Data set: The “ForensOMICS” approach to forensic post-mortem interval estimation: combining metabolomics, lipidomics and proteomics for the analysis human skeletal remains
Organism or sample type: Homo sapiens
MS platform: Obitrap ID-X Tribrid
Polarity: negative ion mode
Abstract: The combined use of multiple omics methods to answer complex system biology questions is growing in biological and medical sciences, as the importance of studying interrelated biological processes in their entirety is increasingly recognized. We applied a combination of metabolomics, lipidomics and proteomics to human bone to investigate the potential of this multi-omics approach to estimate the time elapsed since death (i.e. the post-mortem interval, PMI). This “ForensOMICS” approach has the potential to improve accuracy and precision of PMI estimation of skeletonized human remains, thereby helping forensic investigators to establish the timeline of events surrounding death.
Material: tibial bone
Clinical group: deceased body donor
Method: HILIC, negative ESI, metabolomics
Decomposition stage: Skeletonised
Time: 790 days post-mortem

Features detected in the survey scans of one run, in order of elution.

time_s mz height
116 554.328 4.5e4
116 599.441 4.4e4
116 356.146 4.1e4
116 766.431 4.0e4
116 412.121 3.6e4
116 510.234 3.3e4
116 757.452 2.9e4
116 358.074 2.3e4
116 481.363 2.2e4
117 531.321 8.1e4
117 538.388 4.3e4
117 361.204 3.0e4
117 431.279 2.4e4
117 712.458 2.3e4
117 402.136 5.9e4
117 598.354 4.7e4
117 389.075 4.3e4
117 715.433 3.8e4
117 373.061 3.2e4
117 397.115 3.2e4
117 557.335 2.9e4
117 559.134 2.6e4
118 527.326 6.4e4
118 433.216 5.7e4
118 687.380 4.0e4
118 517.221 3.8e4
118 582.414 3.6e4
118 491.147 3.3e4
118 486.316 3.2e4
118 387.285 9.6e4
118 952.702 7.8e4
118 651.406 6.9e4
118 372.065 6.3e4
118 529.338 5.3e4
118 564.370 4.8e4
118 553.330 4.8e4
118 751.574 4.3e4
118 627.500 3.6e4
118 611.146 3.3e4
118 507.028 3.0e4
